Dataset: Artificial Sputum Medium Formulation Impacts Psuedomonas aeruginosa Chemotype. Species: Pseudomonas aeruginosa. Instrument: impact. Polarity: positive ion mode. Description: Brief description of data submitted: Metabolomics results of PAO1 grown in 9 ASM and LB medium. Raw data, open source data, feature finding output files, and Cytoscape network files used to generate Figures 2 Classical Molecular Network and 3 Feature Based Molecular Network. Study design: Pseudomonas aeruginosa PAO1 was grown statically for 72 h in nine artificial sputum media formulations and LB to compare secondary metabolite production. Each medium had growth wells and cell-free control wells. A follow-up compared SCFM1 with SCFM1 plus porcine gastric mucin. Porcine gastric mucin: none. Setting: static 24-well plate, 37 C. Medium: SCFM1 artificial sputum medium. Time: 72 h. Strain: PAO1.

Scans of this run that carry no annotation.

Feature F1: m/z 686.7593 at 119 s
291.101:7 412.137:7 416.158:7 492.699:8 558.211:7 637.233:6 647.223:9 650.227:6 650.750:9 663.258:6 664.736:6 666.266:8 669.747:11 672.248:12 677.758:13 678.251:12 684.325:8 686.761:100

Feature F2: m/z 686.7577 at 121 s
204.079:10 330.131:10 510.180:8 558.230:9 600.258:8 656.251:9 663.750:8 664.742:11 665.245:16 671.262:8 671.751:14 672.744:9 676.761:10 677.748:20 678.245:19 678.746:14 679.258:12 686.757:100

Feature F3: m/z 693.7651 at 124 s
647.744:2 656.746:3 662.748:4 663.246:5 663.745:2 670.755:2 671.752:6 672.253:6 672.754:2 676.252:2 678.760:7 679.261:5 679.763:3 684.760:10 685.260:10 685.759:5 686.259:2 693.765:100

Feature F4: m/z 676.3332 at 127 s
130.051:3 136.075:4 597.824:3 611.813:66 612.314:54 612.813:20 613.319:5 643.303:3 644.812:4 656.751:4 667.332:28 667.828:23 668.326:12 668.828:4 669.755:5 670.778:4 671.272:3 676.334:100

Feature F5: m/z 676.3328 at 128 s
84.079:4 130.051:4 136.076:5 167.118:3 589.806:4 611.813:84 612.316:46 612.817:23 613.320:7 629.311:3 656.746:5 667.331:25 667.828:29 668.324:11 669.756:5 676.334:100

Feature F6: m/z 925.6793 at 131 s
685.254:12 685.756:7 693.258:6 693.766:11 694.258:100 694.762:67 695.262:24 695.767:12 705.253:4

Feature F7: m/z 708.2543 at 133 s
256.071:14 269.079:12 342.108:12 633.228:14 655.242:13 664.243:11 668.747:14 677.254:66 677.756:46 678.255:26 686.260:46 686.761:27 687.267:18 699.249:100 699.750:70 700.249:24 700.757:11 708.254:45

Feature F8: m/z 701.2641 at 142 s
98.059:12 203.081:8 244.127:8 632.226:7 643.757:8 648.741:10 657.733:11 664.247:11 664.743:8 670.747:17 675.737:7 679.761:11 680.252:9 683.750:8 685.253:12 686.258:19 692.764:15 701.262:100

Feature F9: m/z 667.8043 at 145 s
84.079:5 88.075:4 113.069:7 167.118:11 263.105:5 304.151:5 353.149:4 423.676:8 514.738:5 609.284:5 631.790:5 635.793:5 636.777:8 645.805:10 654.303:5 658.296:5 658.810:11 667.805:100

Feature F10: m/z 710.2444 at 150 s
668.228:11 673.730:15 679.728:25 687.723:17 688.238:19 695.244:58 695.739:31 696.245:34 696.742:17 697.243:33 697.748:18 698.246:12 701.243:20 701.739:27 702.239:22 702.741:14 703.749:12 710.245:100

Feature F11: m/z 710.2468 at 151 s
213.121:22 658.209:13 673.232:26 673.732:17 674.232:18 675.226:22 688.728:13 695.242:35 695.739:50 696.242:31 696.739:25 697.241:30 701.237:22 701.743:34 702.240:30 702.740:19 703.242:18 710.247:100

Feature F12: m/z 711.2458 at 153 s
644.709:9 660.234:11 673.227:16 675.233:11 686.729:10 688.232:12 695.240:40 695.740:78 696.244:25 696.745:24 697.239:17 697.737:18 698.248:12 701.248:13 701.741:19 702.738:8 703.242:17 711.247:100

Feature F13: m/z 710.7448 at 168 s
673.227:12 673.722:14 680.230:9 686.734:10 688.724:10 695.245:34 695.741:36 696.242:30 696.740:22 697.235:12 697.740:16 701.735:24 702.240:21 702.741:14 703.245:13 703.750:9 704.239:8 710.745:100

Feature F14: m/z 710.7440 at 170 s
651.220:10 673.233:9 673.730:14 674.223:9 688.730:9 689.234:10 695.238:23 695.741:30 696.241:29 696.745:18 697.245:19 697.738:9 701.243:15 701.743:20 702.236:16 702.743:14 703.742:8 710.745:100

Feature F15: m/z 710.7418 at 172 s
657.206:9 664.715:8 673.723:15 674.730:9 680.234:8 688.238:8 688.734:11 689.234:9 695.254:12 695.736:34 696.241:32 696.739:26 697.243:17 697.739:14 701.241:9 701.740:18 702.240:18 710.743:100

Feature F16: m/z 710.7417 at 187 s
84.080:18 651.713:14 658.713:16 674.228:14 674.726:22 675.727:14 695.246:24 695.737:61 696.232:52 696.736:39 697.238:21 697.738:19 701.734:41 702.236:18 702.740:15 703.243:17 703.738:17 710.744:100

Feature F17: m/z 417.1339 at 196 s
86.096:6 98.059:23 124.075:12 188.067:8 194.046:5 197.071:5 206.048:21 207.054:79 208.058:7 210.080:16 211.086:100 212.093:52 213.098:6 294.122:4 417.134:43

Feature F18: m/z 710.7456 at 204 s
114.093:9 116.070:11 659.727:9 673.229:10 673.728:14 675.231:11 680.234:10 695.239:23 695.738:34 696.248:27 696.740:33 697.235:12 697.767:10 701.245:17 701.742:12 702.235:10 703.231:13 710.747:100

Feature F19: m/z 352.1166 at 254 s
110.976:7 137.100:12 138.018:7 153.090:6 174.085:9 183.087:6 183.108:6 205.117:6 210.078:12 211.086:12 212.088:6 218.952:7 229.077:7 236.044:6 270.940:6 293.093:8 305.153:7 352.117:100

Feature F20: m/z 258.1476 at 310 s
98.974:43 144.046:10 146.060:21 158.058:28 159.067:37 160.074:10 162.054:7 172.076:22 174.055:13 175.061:26 183.068:23 184.074:71 185.081:18 186.054:9 198.090:96 199.095:15 212.108:13 258.148:100

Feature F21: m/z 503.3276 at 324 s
242.155:7 244.169:100 245.173:20 260.164:77 261.168:17

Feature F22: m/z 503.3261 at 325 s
242.154:6 244.169:100 245.173:19 260.164:84 261.168:17

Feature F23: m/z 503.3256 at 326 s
242.153:5 244.169:100 245.172:20 260.163:82 261.167:14

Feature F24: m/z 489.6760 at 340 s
268.096:24 269.100:5 280.064:5 298.074:4 305.080:14 314.085:10 319.096:31 328.102:28 333.111:100 334.113:11 342.116:57 343.120:6 489.676:13

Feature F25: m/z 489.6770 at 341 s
268.096:24 269.100:5 280.065:4 305.082:10 314.086:10 319.096:31 320.101:4 328.101:17 333.112:100 334.116:10 342.116:47 343.121:7 370.095:5 489.677:13

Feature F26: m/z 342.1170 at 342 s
184.114:12 212.108:15 213.111:9 256.043:6 268.097:100 269.101:16 314.049:5 326.050:5 333.112:7

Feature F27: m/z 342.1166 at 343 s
184.112:10 212.107:16 252.090:5 268.097:100 269.099:13 296.039:5 324.230:5 326.045:5 330.030:6

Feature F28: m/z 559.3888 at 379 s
270.185:34 271.188:7 272.200:100 273.204:19 288.195:96 289.198:17

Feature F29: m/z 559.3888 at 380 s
270.185:36 271.188:8 272.201:100 273.204:19 288.196:100 289.199:21

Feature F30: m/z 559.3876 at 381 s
270.184:38 271.187:11 272.200:100 273.203:20 288.195:98 289.198:19 292.167:4

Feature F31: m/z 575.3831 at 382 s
136.062:5 211.088:9 232.062:7 244.173:5 264.166:4 270.179:5 272.204:11 288.196:100 289.197:39 290.198:8 292.160:5 294.185:12 295.186:14 301.175:8 302.212:15 308.122:19 347.245:4 539.267:7

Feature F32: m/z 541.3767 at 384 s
270.184:100 271.188:22 272.200:85 273.203:15

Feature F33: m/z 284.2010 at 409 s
146.061:5 159.068:32 160.074:3 168.081:3 172.076:16 173.082:5 174.056:4 175.063:16 176.070:2 184.075:27 185.083:27 186.055:30 186.090:10 188.070:7 198.093:4 200.107:2 202.086:2 284.201:100

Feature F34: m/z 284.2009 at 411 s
146.059:6 159.068:29 160.074:4 168.081:4 172.076:13 172.101:2 174.055:5 175.063:15 184.075:41 185.083:34 186.054:35 186.091:10 188.071:7 198.092:4 200.071:2 202.085:5 212.111:2 284.201:100

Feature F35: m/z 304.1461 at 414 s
147.070:4 164.019:4 175.061:30 179.008:4 184.076:22 185.076:4 193.030:23 194.030:7 195.030:4 198.096:4 206.037:6 207.043:6 208.037:7 218.037:17 219.045:23 220.053:8 221.042:6 304.147:100

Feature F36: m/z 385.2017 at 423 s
95.010:8 143.983:5 144.993:56 312.173:5 313.181:100 314.183:19 315.178:5 324.320:4 385.202:34

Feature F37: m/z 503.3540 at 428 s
109.103:2 153.126:2 159.068:2 185.082:2 210.079:2 243.157:2 244.169:2 250.111:1 260.160:2 301.100:1 329.126:1 341.133:2 483.301:11 483.756:2 484.305:7 485.308:3 501.317:3 503.354:100

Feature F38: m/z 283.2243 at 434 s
110.954:13 119.088:13 121.013:16 123.058:18 139.126:12 143.036:12 146.060:16 147.071:15 172.073:24 173.081:13 175.063:61 183.038:14 184.074:16 186.055:100 192.141:12 199.065:16 200.092:25 202.082:15

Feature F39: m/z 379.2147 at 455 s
79.020:6 86.953:5 102.985:36 103.987:7 104.982:5 120.996:100 133.085:5 183.005:6 187.130:7 193.017:22 203.047:6 210.079:5 227.055:6 253.088:5 255.121:6 275.885:5 289.008:7 298.342:5

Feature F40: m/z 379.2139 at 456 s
73.027:11 85.100:7 102.984:67 107.055:8 120.994:100 122.001:10 122.990:14 125.133:5 174.032:5 177.004:5 193.013:5 204.112:5 242.136:5 248.973:5 299.975:4 300.239:6 316.740:6 321.211:4

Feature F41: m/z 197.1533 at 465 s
95.084:6 113.047:6 123.117:6 141.099:5 152.050:8 153.044:6 168.067:17 169.075:100 170.079:7 179.060:20

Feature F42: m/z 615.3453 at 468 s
117.100:5 181.062:5 200.104:6 211.083:5 253.947:5 258.076:6 260.167:9 270.182:27 288.197:5 289.042:5 312.104:5 345.159:40 346.165:14 358.159:7 359.171:15 360.176:5 613.373:6 615.344:100

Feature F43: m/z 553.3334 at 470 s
169.045:8 172.077:9 210.080:15 237.147:32 242.157:16 251.048:10 258.148:13 260.163:8 268.099:11 270.186:16 286.181:17 287.187:9 296.201:10 383.201:30 407.278:23 466.256:11 505.335:14 553.335:100

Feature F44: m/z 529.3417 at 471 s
137.131:5 172.075:8 242.153:16 243.162:5 244.167:9 270.185:11 286.181:5 288.195:7 301.097:5 385.191:5 511.332:100 512.333:32 513.331:5 529.340:12

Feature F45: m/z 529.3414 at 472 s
153.125:6 172.072:8 240.139:4 242.152:21 244.168:7 260.166:5 270.185:20 272.198:7 286.180:6 288.195:14 289.194:7 301.101:7 385.193:16 413.222:6 511.330:100 512.333:47 513.335:6 529.344:23

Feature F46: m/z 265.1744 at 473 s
104.993:6 120.046:5 144.043:7 145.004:8 146.059:9 151.057:5 157.054:7 158.060:28 159.067:23 160.070:6 172.075:100 174.060:6 175.062:27 188.071:6 196.967:5 214.124:5 228.137:11 265.178:15

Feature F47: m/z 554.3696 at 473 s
81.069:5 105.071:5 137.058:8 172.076:6 198.982:6 244.124:5 260.165:17 262.145:6 268.170:6 270.183:16 287.186:5 288.201:7 308.146:5 341.141:5 383.208:5 475.297:5 537.351:6 554.372:100

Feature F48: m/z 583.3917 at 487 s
81.029:2 99.081:2 116.071:2 156.047:3 224.968:2 260.169:4 288.197:3 295.226:3 329.067:3 331.217:2 363.245:3 385.085:2 386.075:2 447.289:5 505.331:5 523.895:3 526.892:4 583.390:100

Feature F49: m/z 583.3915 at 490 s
207.087:2 216.098:2 249.039:2 260.171:4 261.171:2 277.099:3 288.199:4 312.204:3 325.225:2 330.916:3 374.301:3 455.231:3 468.153:3 525.887:2 526.898:2 545.382:3 565.339:4 583.392:100

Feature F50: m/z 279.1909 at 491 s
149.019:8 158.065:18 159.067:100 159.087:8 160.074:13 162.053:14 172.076:31 175.062:13 184.072:10 185.084:11 186.090:24 198.094:16 199.099:14 214.124:8 231.117:8 268.170:18 270.185:35 271.185:11

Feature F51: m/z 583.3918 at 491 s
149.088:6 181.103:6 191.105:6 210.079:7 216.104:10 260.161:7 271.105:9 286.180:8 288.197:13 326.254:7 343.157:6 355.924:5 482.327:6 499.024:5 525.886:8 526.899:9 541.915:6 583.390:100

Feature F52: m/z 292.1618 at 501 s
159.068:100 160.073:8 163.099:8 172.075:5 173.082:14 185.082:4 186.091:5 221.130:8 228.138:4 233.130:4 255.124:4 256.152:8 292.162:7

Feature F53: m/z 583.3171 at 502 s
190.125:1 211.132:1 216.102:1 268.099:1 322.182:1 323.187:1 328.161:1 345.160:10 346.164:2 347.169:1 441.258:1 469.285:2 470.290:1 511.297:1 512.298:1 525.897:1 581.365:1 583.317:100

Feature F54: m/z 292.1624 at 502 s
159.068:100 163.100:6 173.082:11 189.116:5 221.132:11 242.155:9 255.126:7 256.152:8 292.162:14

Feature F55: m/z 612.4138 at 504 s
89.058:2 99.039:2 157.104:4 159.144:2 165.168:2 175.132:2 251.188:2 282.147:2 283.155:2 296.212:2 313.338:2 341.124:2 346.168:2 369.719:2 371.238:3 389.245:2 447.291:3 612.414:100

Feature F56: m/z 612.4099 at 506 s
93.073:4 115.074:3 157.085:3 157.103:5 215.140:3 241.083:3 242.845:4 260.161:3 283.215:3 304.182:3 313.130:4 359.141:3 389.250:4 447.291:3 493.296:4 553.388:4 610.385:3 612.411:100

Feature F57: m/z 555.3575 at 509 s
260.162:7 270.186:10 313.097:5 327.115:6 341.129:5 363.173:7 426.228:4 537.348:100 538.351:47 539.360:12 553.345:4 555.355:21

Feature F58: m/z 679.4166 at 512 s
82.944:1 93.073:2 150.064:1 164.009:1 184.073:11 185.078:2 232.062:1 237.043:1 308.997:1 339.788:1 377.312:1 440.143:1 472.062:1 507.894:1 536.266:1 608.459:1 677.402:1 679.417:100

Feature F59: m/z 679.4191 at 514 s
149.080:1 161.083:1 184.075:4 185.076:1 199.166:1 232.064:1 279.196:1 286.173:1 288.198:1 352.006:1 353.310:1 387.895:1 620.379:1 637.844:1 649.426:1 673.231:1 677.415:1 679.418:100

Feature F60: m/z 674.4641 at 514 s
163.111:18 219.175:20 267.124:100 268.127:39 323.187:94 324.189:23 379.249:12 415.175:44 416.174:19 433.187:37 434.189:12 471.242:44 472.236:13 489.251:31 490.243:8 527.305:25 528.301:13 545.311:12

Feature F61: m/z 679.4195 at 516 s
133.066:7 184.073:31 210.044:6 249.099:7 255.272:5 259.051:7 284.163:6 291.699:6 327.330:6 336.136:6 343.224:5 372.430:6 409.150:6 509.383:5 616.452:7 675.324:6 677.414:7 679.420:100

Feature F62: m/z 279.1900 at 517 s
130.064:11 149.021:9 158.060:62 159.066:33 164.060:16 172.075:100 173.076:12 174.057:23 175.062:44 176.066:9 184.069:8 186.089:18 188.073:10 212.106:8 214.121:8 229.130:12 230.135:9 279.188:18

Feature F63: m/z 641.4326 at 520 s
80.950:3 183.139:3 184.073:3 184.892:2 243.158:3 267.078:3 283.258:2 286.175:3 288.198:3 389.254:3 391.784:2 450.283:3 468.231:2 506.343:3 563.375:5 604.420:2 621.405:2 641.432:100

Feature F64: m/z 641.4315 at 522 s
117.090:3 130.060:3 175.129:3 209.076:4 215.146:2 220.981:3 232.055:3 288.195:3 307.239:2 343.171:2 376.326:4 406.272:3 447.294:4 449.299:2 539.011:2 618.699:3 635.513:4 641.433:100

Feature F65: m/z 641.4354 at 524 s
117.067:6 120.082:10 158.063:7 200.862:8 207.180:6 232.060:14 257.176:6 284.263:7 298.184:7 300.121:8 434.335:8 435.307:7 474.355:8 520.276:7 532.302:7 587.436:7 639.399:10 641.434:100

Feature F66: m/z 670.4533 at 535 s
162.091:2 174.966:2 175.134:4 231.125:3 275.994:2 284.818:3 286.183:3 288.187:3 294.128:3 301.122:2 318.837:3 361.216:2 383.083:3 389.254:3 506.336:3 627.182:3 668.947:3 670.454:100

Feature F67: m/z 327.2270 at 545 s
70.062:18 97.102:30 98.983:57 110.062:19 115.073:20 119.086:33 129.057:21 157.052:28 175.060:18 184.074:24 184.889:27 186.224:30 187.229:32 189.128:19 210.080:36 244.076:22 296.298:18 327.228:100

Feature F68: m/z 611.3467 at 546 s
136.061:4 151.150:3 248.037:2 258.143:3 262.143:3 295.147:3 300.910:5 314.211:3 318.919:2 327.227:21 328.228:10 345.160:5 346.160:3 530.890:3 541.331:3 583.357:2 609.413:6 611.347:100

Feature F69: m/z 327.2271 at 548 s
77.038:35 79.021:93 80.948:46 82.075:35 85.029:49 98.983:97 128.051:70 167.009:50 175.017:67 210.082:79 245.957:37 250.989:39 268.270:79 277.168:43 284.297:97 327.227:100

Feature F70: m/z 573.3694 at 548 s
270.189:10 286.177:17 300.093:10 316.133:10 317.091:12 327.118:12 410.939:11 411.211:21 425.227:11 426.227:11 429.215:25 537.351:76 538.354:27 539.358:14 555.360:100 556.362:32 571.377:10 573.378:15

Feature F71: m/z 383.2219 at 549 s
102.127:4 159.070:12 160.077:6 167.010:9 173.083:6 184.887:8 186.090:4 197.045:6 209.079:5 242.150:7 254.043:5 256.130:4 301.212:12 313.135:5 324.328:7 349.273:5 368.170:4 383.222:100

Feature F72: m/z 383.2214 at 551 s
104.993:28 131.081:24 151.039:25 151.146:22 172.078:29 195.172:25 254.040:24 297.288:35 298.217:28 302.217:68 303.155:25 381.301:37 383.223:100

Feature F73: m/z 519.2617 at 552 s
139.113:2 149.059:2 173.052:2 185.115:2 189.089:2 190.084:2 195.175:2 228.132:3 233.106:2 254.051:4 258.147:2 260.166:2 313.201:2 333.157:2 363.166:2 381.293:3 517.391:2 519.261:100

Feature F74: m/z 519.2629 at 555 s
85.100:2 95.085:2 109.104:2 126.952:2 145.051:2 179.125:2 205.154:2 219.214:2 234.075:3 260.166:2 280.081:2 303.274:2 308.116:3 312.150:2 355.142:2 479.274:2 517.371:2 519.263:100
